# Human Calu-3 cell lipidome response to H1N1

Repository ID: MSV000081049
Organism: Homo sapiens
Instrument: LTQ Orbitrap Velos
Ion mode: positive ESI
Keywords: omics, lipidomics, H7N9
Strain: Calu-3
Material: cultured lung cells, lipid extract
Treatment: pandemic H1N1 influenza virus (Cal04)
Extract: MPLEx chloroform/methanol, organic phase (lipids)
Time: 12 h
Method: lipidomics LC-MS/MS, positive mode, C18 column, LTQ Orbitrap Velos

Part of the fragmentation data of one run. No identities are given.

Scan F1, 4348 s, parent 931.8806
[577.402, 4];[578.502, 8];[603.442, 16];[604.659, 54];[605.545, 10];[606.777, 4];[618.462, 4];[628.662, 5];[630.622, 6];[631.751, 23];[632.611, 100];[633.683, 5];[634.707, 5];[646.727, 6];[658.653, 11];[659.551, 5];[660.660, 6];[896.080, 4];[896.900, 9];[902.417, 5];[913.876, 6];[914.917, 36]

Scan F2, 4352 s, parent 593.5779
[135.062, 24];[136.116, 16];[155.161, 20];[169.216, 24];[184.171, 22];[254.287, 42];[267.334, 24];[289.345, 22];[292.295, 39];[294.335, 28];[307.291, 29];[310.220, 100];[311.284, 27];[318.261, 33];[321.290, 16];[323.277, 24];[324.361, 55];[336.371, 22];[363.413, 18];[549.625, 25];[575.624, 30];[585.064, 17]

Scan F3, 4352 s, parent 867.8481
[306.111, 11];[481.291, 15];[510.457, 17];[527.642, 16];[551.772, 14];[566.486, 30];[567.502, 19];[584.633, 13];[585.698, 52];[592.709, 61];[593.642, 63];[594.621, 26];[611.680, 15];[613.596, 10];[627.612, 13];[701.600, 11];[714.592, 11];[796.776, 14];[812.000, 12];[833.066, 11];[849.990, 100];[850.964, 75]

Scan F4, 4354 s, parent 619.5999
[135.053, 15];[137.149, 8];[163.051, 14];[182.921, 8];[223.213, 11];[225.229, 12];[233.259, 8];[235.115, 16];[247.271, 8];[253.266, 8];[267.216, 9];[275.216, 8];[283.110, 14];[319.253, 29];[321.208, 9];[336.368, 11];[345.301, 71];[347.880, 10];[363.350, 83];[391.298, 30];[426.342, 9];[619.597, 100]

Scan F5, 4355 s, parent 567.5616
[124.151, 10];[140.996, 22];[142.150, 22];[143.054, 10];[155.069, 18];[168.926, 16];[170.124, 27];[180.116, 14];[183.145, 50];[184.232, 48];[194.195, 16];[223.227, 11];[240.173, 10];[254.314, 100];[255.307, 30];[291.336, 19];[292.199, 30];[293.250, 44];[297.309, 49];[310.317, 86];[311.249, 40];[447.863, 12]

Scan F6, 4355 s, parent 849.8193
[259.114, 5];[537.593, 4];[539.531, 5];[553.521, 6];[563.492, 6];[564.660, 26];[565.741, 15];[567.671, 12];[575.579, 4];[577.552, 3];[578.604, 10];[579.660, 6];[580.686, 4];[591.661, 30];[592.659, 42];[593.639, 100];[594.632, 5];[620.676, 6];[621.567, 9];[751.531, 6];[827.910, 4];[831.921, 5]

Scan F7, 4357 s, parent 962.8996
[550.708, 6];[551.666, 6];[577.573, 35];[578.615, 86];[579.582, 76];[605.577, 9];[606.590, 20];[607.608, 21];[633.718, 11];[634.695, 18];[635.656, 22];[659.660, 5];[660.673, 15];[661.719, 36];[662.721, 86];[663.673, 100];[664.511, 5];[687.722, 14];[688.687, 73];[689.689, 88];[944.967, 6];[945.931, 72]

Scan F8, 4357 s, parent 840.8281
[184.205, 10];[219.079, 8];[352.335, 8];[437.529, 18];[474.466, 32];[533.300, 19];[557.825, 24];[604.496, 13];[615.700, 34];[712.624, 39];[722.243, 8];[742.039, 32];[744.745, 24];[748.656, 7];[778.620, 11];[783.401, 11];[798.944, 17];[810.116, 11];[822.902, 41];[823.655, 100]

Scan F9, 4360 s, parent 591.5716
[123.140, 15];[127.070, 33];[135.056, 10];[137.120, 18];[149.133, 13];[155.186, 32];[163.164, 7];[169.219, 31];[179.217, 11];[183.195, 23];[197.095, 20];[225.250, 7];[253.271, 45];[281.093, 28];[292.227, 8];[307.219, 47];[309.303, 100];[323.338, 65];[335.318, 20];[351.406, 16];[573.443, 9];[574.410, 17]

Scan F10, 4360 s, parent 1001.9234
[202.013, 32];[422.197, 18];[575.913, 33];[618.727, 32];[628.623, 27];[631.076, 29];[661.818, 22];[689.736, 21];[697.182, 30];[701.646, 21];[709.551, 21];[715.846, 32];[717.680, 19];[890.072, 31];[905.813, 28];[941.893, 20];[942.959, 100];[955.902, 42];[963.252, 33];[983.836, 32];[984.864, 30];[989.159, 18]

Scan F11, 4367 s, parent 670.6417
[159.208, 41];[184.169, 30];[291.362, 58];[318.251, 100];[335.304, 31];[340.356, 37];[348.417, 28];[364.246, 43];[373.375, 41];[376.354, 24];[388.458, 67];[413.449, 31];[415.223, 28];[430.392, 65];[444.232, 24];[483.476, 25];[611.641, 33];[612.780, 65];[624.600, 24];[634.724, 28];[652.744, 89];[653.847, 83]

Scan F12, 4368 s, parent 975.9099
[293.304, 5];[311.202, 44];[367.352, 4];[423.480, 4];[609.573, 7];[637.667, 10];[641.804, 7];[645.546, 5];[647.665, 100];[648.742, 8];[649.450, 4];[662.699, 4];[705.797, 8];[707.741, 5];[719.778, 28];[733.800, 17];[735.742, 4];[823.654, 4];[865.899, 4];[893.818, 4];[957.941, 18];[958.977, 4]

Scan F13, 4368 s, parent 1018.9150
[95.085, 87];[97.101, 65];[100.112, 100];[109.101, 69];[117.069, 58];[133.921, 40];[216.003, 45];[242.006, 46];[265.758, 43];[275.817, 37];[312.774, 46];[339.766, 38];[344.790, 38];[372.065, 44];[601.528, 46];[652.592, 38];[735.630, 78];[736.627, 78];[737.634, 49];[832.591, 42];[880.934, 39];[963.572, 42]

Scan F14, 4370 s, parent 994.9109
[611.784, 4];[617.670, 5];[625.581, 4];[626.636, 6];[627.624, 7];[639.896, 4];[645.647, 12];[647.625, 10];[648.629, 29];[649.676, 34];[695.687, 7];[709.596, 5];[710.554, 5];[711.688, 23];[712.570, 6];[713.859, 7];[735.553, 6];[736.673, 5];[737.736, 5];[853.639, 4];[934.983, 4];[977.916, 100]

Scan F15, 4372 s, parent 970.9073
[527.620, 6];[545.710, 6];[601.574, 25];[602.559, 16];[603.603, 7];[604.530, 6];[620.682, 9];[621.724, 12];[639.615, 7];[643.696, 11];[660.601, 6];[685.739, 7];[686.714, 10];[687.792, 22];[688.855, 15];[713.698, 23];[714.716, 9];[716.816, 6];[910.739, 5];[952.160, 23];[952.933, 27];[953.923, 100]

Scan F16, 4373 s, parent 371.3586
[147.025, 33];[148.143, 29];[162.128, 45];[163.151, 31];[176.172, 31];[190.220, 39];[217.216, 33];[231.188, 26];[234.213, 45];[235.219, 40];[244.220, 83];[245.263, 100];[249.267, 27];[259.246, 94];[260.314, 62];[261.249, 68];[274.211, 38];[275.228, 46];[288.333, 63];[289.347, 60];[329.179, 35];[353.222, 35]

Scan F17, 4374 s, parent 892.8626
[259.875, 18];[278.183, 88];[294.913, 41];[433.219, 22];[446.850, 73];[460.216, 65];[465.438, 30];[478.778, 31];[584.437, 28];[611.604, 100];[639.278, 45];[651.686, 31];[711.601, 87];[769.985, 25];[780.757, 58];[833.576, 78];[858.108, 38];[875.635, 77];[887.308, 26]

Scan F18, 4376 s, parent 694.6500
[96.090, 36];[142.079, 36];[179.829, 37];[184.073, 100];[311.295, 41];[379.048, 44];[404.366, 37];[458.484, 39]

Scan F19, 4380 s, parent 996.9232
[613.437, 7];[621.623, 2];[627.983, 3];[628.711, 2];[646.781, 5];[647.696, 8];[648.746, 12];[649.797, 14];[669.921, 3];[673.661, 2];[674.815, 6];[675.705, 8];[697.778, 3];[722.643, 3];[723.696, 4];[898.736, 3];[936.908, 4];[954.813, 2];[962.002, 3];[978.051, 11];[979.099, 27];[979.982, 100]

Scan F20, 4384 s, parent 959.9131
[547.540, 17];[576.774, 22];[578.560, 19];[603.648, 35];[604.916, 35];[612.867, 15];[631.623, 19];[632.632, 33];[655.654, 26];[657.664, 30];[659.581, 82];[660.668, 100];[685.710, 15];[686.745, 22];[687.694, 22];[688.718, 24];[703.380, 22];[912.978, 17];[913.769, 15];[929.969, 18];[942.166, 15];[942.847, 97]

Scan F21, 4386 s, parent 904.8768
[322.372, 11];[564.505, 18];[565.691, 39];[566.719, 17];[577.580, 16];[579.588, 12];[592.638, 16];[593.555, 17];[594.616, 11];[619.653, 26];[620.694, 34];[621.653, 86];[622.738, 56];[634.875, 16];[646.790, 61];[647.745, 86];[648.748, 100];[649.870, 12];[675.674, 13];[676.780, 21];[830.992, 10];[886.743, 11]

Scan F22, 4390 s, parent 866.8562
[553.147, 15];[834.867, 30];[848.579, 66];[849.298, 21];[858.813, 100]

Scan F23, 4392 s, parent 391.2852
[121.065, 33];[122.997, 93];[125.039, 48];[224.995, 65];[265.307, 100]

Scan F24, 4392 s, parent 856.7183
[177.152, 1];[183.997, 100];[385.258, 1];[502.391, 1];[534.864, 2];[550.941, 1];[574.806, 2];[575.578, 3];[592.776, 4];[613.473, 2];[628.778, 1];[634.719, 2];[673.870, 2];[785.829, 3];[786.748, 2];[795.036, 2];[796.334, 1];[797.859, 1];[821.103, 3];[838.850, 5]

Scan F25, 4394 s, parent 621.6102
[128.112, 16];[139.130, 24];[142.067, 18];[155.170, 71];[156.076, 19];[165.159, 18];[177.066, 15];[201.200, 38];[222.250, 46];[249.157, 15];[265.297, 15];[281.331, 54];[299.219, 25];[309.149, 41];[311.375, 100];[379.267, 24];[490.441, 18];[509.275, 26];[565.249, 43];[603.372, 28];[605.572, 19];[619.751, 24]

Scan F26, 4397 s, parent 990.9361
[577.599, 17];[578.580, 38];[579.593, 24];[603.564, 13];[604.628, 36];[605.603, 31];[606.598, 18];[607.633, 16];[661.731, 4];[662.753, 9];[663.683, 10];[687.721, 4];[688.732, 14];[689.717, 42];[690.701, 89];[691.694, 100];[715.813, 7];[716.731, 21];[717.717, 32];[719.859, 4];[973.045, 8];[973.940, 44]

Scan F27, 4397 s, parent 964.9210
[550.526, 10];[551.572, 10];[552.512, 5];[553.519, 5];[577.587, 40];[578.567, 100];[579.558, 87];[580.555, 11];[581.644, 7];[606.632, 9];[607.648, 7];[637.730, 5];[662.665, 16];[663.654, 39];[664.669, 98];[665.686, 99];[689.706, 20];[690.676, 81];[691.680, 100];[693.730, 6];[719.727, 8];[948.007, 31]

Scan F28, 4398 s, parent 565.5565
[123.090, 7];[141.172, 8];[169.179, 17];[183.090, 15];[197.230, 18];[225.184, 7];[239.251, 16];[253.267, 38];[267.263, 7];[281.323, 66];[282.344, 9];[291.333, 23];[297.246, 27];[299.321, 15];[308.317, 10];[309.387, 100];[325.317, 16];[327.392, 15];[507.422, 13];[547.048, 16];[547.699, 31];[548.494, 32]

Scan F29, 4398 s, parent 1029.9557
[452.992, 16];[561.251, 18];[620.694, 14];[635.579, 18];[641.758, 17];[660.452, 18];[672.109, 25];[695.710, 14];[696.707, 16];[715.577, 13];[730.717, 13];[732.565, 23];[773.862, 12];[791.800, 14];[801.898, 16];[969.173, 23];[971.875, 33];[991.073, 36];[1000.112, 16];[1001.197, 13];[1011.256, 100];[1013.264, 14]

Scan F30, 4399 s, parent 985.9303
[458.729, 28];[466.368, 38];[557.099, 22];[714.962, 31];[715.750, 22];[728.203, 18];[732.717, 29];[744.969, 19];[789.636, 19];[826.106, 19];[839.517, 24];[851.872, 72];[926.909, 35];[938.821, 25];[940.547, 20];[945.222, 24];[949.852, 46];[955.937, 28];[967.460, 21];[968.062, 100];[968.859, 66];[971.903, 40]
